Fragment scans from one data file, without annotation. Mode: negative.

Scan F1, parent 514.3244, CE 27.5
61.9883 ... 100.0

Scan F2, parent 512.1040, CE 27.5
61.9883 ... 100.0

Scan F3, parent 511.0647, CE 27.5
96.9601 ... 100.0, 299.0560 ... 10.4, 113.0246 ... 9.1, 284.0325 ... 8.0, 475.0872 ... 5.6, 59.0139 ... 3.7, 79.9576 ... 2.8, 85.0293 ... 2.7, 71.0138 ... 2.3

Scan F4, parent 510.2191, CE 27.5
61.9883 ... 100.0, 450.2428 ... 2.5, 59.0138 ... 2.0

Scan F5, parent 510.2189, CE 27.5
61.9883 ... 100.0

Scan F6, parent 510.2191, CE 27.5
61.9883 ... 100.0

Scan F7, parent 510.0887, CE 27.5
447.0930 ... 100.0, 285.0403 ... 96.4, 284.0326 ... 47.4, 61.9883 ... 7.5, 448.0970 ... 5.3, 286.0443 ... 4.4, 151.0042 ... 2.4

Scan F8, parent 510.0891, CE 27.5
285.0405 ... 100.0, 61.9883 ... 57.4, 447.0926 ... 18.5, 286.0439 ... 4.7, 133.0295 ... 4.6, 59.0137 ... 3.3, 151.0035 ... 2.6

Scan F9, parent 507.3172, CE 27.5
375.2748 ... 100.0, 507.3174 ... 25.0, 376.2784 ... 5.4, 357.2646 ... 3.1, 329.2326 ... 2.4, 373.2588 ... 2.4, 59.0138 ... 2.2, 185.1182 ... 2.1

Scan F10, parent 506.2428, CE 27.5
61.9883 ... 100.0, 243.1444 ... 4.5, 301.0052 ... 4.3, 195.8423 ... 4.1, 147.1651 ... 3.8, 149.9378 ... 3.6, 129.0188 ... 3.5, 132.9783 ... 3.4

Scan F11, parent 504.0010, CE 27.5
61.9883 ... 100.0, 219.9775 ... 52.8, 361.9868 ... 27.5, 59.0138 ... 25.2, 217.0029 ... 21.5, 204.0003 ... 7.0, 218.0061 ... 6.6, 360.0160 ... 6.4, 361.0136 ... 6.1, 174.9925 ... 5.2, 203.0227 ... 3.6, 201.0258 ... 2.6, 202.0274 ... 2.5, 359.0151 ... 2.1

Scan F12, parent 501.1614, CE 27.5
59.0138 ... 100.0, 179.1077 ... 69.4, 501.1570 ... 58.6, 57.0345 ... 56.6, 355.1398 ... 48.9, 327.2175 ... 43.3, 223.0975 ... 31.8, 149.0456 ... 31.5, 127.0037 ... 29.0, 128.9017 ... 29.0, 209.0817 ... 28.0, 173.0456 ... 18.3, 93.0346 ... 18.1, 255.0657 ... 17.7, 163.0249 ... 17.6, 101.0244 ... 17.0, 283.1907 ... 13.1, 125.0246 ... 13.0, 135.1178 ... 12.2, 145.0142 ... 11.6, 71.0138 ... 11.5, 129.0193 ... 10.1, 83.0138 ... 9.7, 85.0294 ... 9.0, 89.0245 ... 9.0, 369.1169 ... 9.0, 191.0562 ... 7.3, 73.0295 ... 6.7

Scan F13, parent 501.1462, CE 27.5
159.0298 ... 100.0, 115.0401 ... 54.1, 71.0502 ... 3.5, 87.0451 ... 3.1, 147.0298 ... 3.0, 59.0138 ... 2.7, 87.0086 ... 2.2, 173.0455 ... 2.1, 158.0460 ... 2.0, 160.0330 ... 2.0

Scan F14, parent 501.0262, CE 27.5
217.0028 ... 100.0, 59.0138 ... 77.9, 359.0145 ... 72.2, 201.0255 ... 35.3, 174.9924 ... 22.8, 360.0170 ... 4.7, 157.0356 ... 3.6, 343.0359 ... 3.1, 218.0053 ... 2.1

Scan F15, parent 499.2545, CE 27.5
59.0138 ... 100.0, 61.9883 ... 5.3

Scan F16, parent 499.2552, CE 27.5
59.0138 ... 100.0, 61.9883 ... 6.1, 109.0297 ... 4.6, 112.9856 ... 3.9, 253.0717 ... 3.9, 108.0218 ... 3.7, 71.0139 ... 2.9, 68.9956 ... 2.8, 125.0245 ... 2.8

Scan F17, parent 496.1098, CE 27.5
61.9883 ... 100.0, 169.0143 ... 2.9, 125.0245 ... 2.5

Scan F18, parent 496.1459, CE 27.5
61.9883 ... 100.0, 59.0138 ... 3.2

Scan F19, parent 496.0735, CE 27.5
433.0772 ... 100.0, 300.0274 ... 92.1, 271.0247 ... 39.0, 61.9883 ... 31.0, 301.0343 ... 21.1, 255.0299 ... 19.4, 434.0803 ... 7.6, 243.0297 ... 6.3, 151.0039 ... 4.3, 178.9985 ... 2.4, 272.0300 ... 2.2, 57.0344 ... 2.1

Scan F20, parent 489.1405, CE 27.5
241.0871 ... 100.0, 225.0558 ... 34.0, 59.0150 ... 16.6, 99.0103 ... 9.7, 71.0152 ... 6.6, 226.0626 ... 6.0, 101.0259 ... 5.8, 447.2232 ... 5.8, 89.0259 ... 5.6, 242.0905 ... 5.5, 59.0116 ... 5.2, 191.0563 ... 4.6, 73.0309 ... 4.4, 113.0259 ... 4.2, 149.0456 ... 4.1, 85.0309 ... 3.2, 161.0460 ... 2.9, 371.2437 ... 2.6, 315.1819 ... 2.5

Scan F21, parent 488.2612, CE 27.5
61.9883 ... 100.0

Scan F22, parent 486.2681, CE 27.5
337.2172 ... 100.0, 88.0404 ... 52.6, 486.2684 ... 17.0, 338.2209 ... 7.5, 163.1127 ... 2.9, 187.1130 ... 2.8, 309.2226 ... 2.7, 147.0819 ... 2.0

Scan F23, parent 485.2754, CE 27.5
59.0138 ... 100.0

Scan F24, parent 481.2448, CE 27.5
59.0138 ... 100.0, 61.9883 ... 35.1, 125.0247 ... 2.5

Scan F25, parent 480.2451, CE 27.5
61.9883 ... 100.0, 59.0138 ... 2.3

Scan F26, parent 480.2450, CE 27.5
61.9883 ... 100.0, 59.0139 ... 2.0

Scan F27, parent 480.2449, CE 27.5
61.9883 ... 100.0

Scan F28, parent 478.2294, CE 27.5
61.9883 ... 100.0

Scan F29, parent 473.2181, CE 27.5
59.0138 ... 100.0

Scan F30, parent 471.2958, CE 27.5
277.2171 ... 100.0, 278.2205 ... 4.7

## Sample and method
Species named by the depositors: Biancaea decapetala
Mass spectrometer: Q Exactive
Dataset: Reference metabolome of Biancaea decapetala, several tissues, redundant spectra removed
